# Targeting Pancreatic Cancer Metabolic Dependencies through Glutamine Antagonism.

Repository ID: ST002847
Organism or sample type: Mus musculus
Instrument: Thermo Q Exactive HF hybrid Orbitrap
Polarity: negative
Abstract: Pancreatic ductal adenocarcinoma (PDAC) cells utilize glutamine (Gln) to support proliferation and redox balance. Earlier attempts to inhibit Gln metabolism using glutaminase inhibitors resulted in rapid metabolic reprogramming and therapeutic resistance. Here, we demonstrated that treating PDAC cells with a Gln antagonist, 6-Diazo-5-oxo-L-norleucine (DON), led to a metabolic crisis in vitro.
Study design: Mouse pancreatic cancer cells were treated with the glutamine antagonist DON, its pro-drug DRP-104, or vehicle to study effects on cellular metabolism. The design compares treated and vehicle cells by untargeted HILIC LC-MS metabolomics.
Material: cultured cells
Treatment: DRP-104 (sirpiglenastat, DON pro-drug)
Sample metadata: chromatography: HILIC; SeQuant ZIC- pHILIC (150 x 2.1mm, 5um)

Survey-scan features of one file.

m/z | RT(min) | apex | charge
121.9014 | 10.79 | 9.5e4 | -
248.9735 | 10.79 | 5.9e4 | -
276.0565 | 10.79 | 4.1e4 | -
360.0099 | 10.79 | 3.6e4 | -
121.8788 | 10.79 | 3.5e4 | -
78.0078 | 10.79 | 3.4e4 | -
431.1054 | 10.79 | 3.3e4 | -
245.9876 | 10.79 | 3.0e4 | -
246.9771 | 10.81 | 1.3e5 | -
292.1612 | 10.81 | 1.3e5 | -
268.9006 | 10.81 | 1.1e5 | -
78.0193 | 10.81 | 1.1e5 | -
208.9884 | 10.81 | 6.6e4 | -
78.0530 | 10.81 | 5.1e4 | -
336.0199 | 10.81 | 4.7e4 | -
338.0188 | 10.81 | 4.5e4 | -
294.1592 | 10.81 | 4.1e4 | -
168.0419 | 10.81 | 4.0e4 | -
270.8974 | 10.81 | 3.6e4 | -
105.0179 | 10.81 | 3.1e4 | -
277.0502 | 10.83 | 1.7e5 | -
121.9009 | 10.83 | 1.5e5 | -
72.9419 | 10.83 | 9.6e4 | -
78.0425 | 10.83 | 9.3e4 | -
78.0422 | 10.83 | 9.0e4 | -
78.0310 | 10.83 | 7.3e4 | -
70.9449 | 10.83 | 6.9e4 | -
121.9235 | 10.83 | 6.3e4 | -
468.1022 | 10.83 | 5.2e4 | -
121.9201 | 10.83 | 4.2e4 | -
149.0441 | 10.83 | 3.8e4 | -
274.1766 | 10.83 | 3.2e4 | -
806.2741 | 10.83 | 3.0e4 | -
233.0425 | 10.83 | 2.8e4 | -
112.9843 | 10.86 | 2.0e5 | -
549.1729 | 10.86 | 1.4e5 | 1
96.9513 | 10.86 | 1.3e5 | -
121.9453 | 10.86 | 1.3e5 | -
299.0239 | 10.86 | 1.1e5 | -
487.6891 | 10.86 | 8.7e4 | -
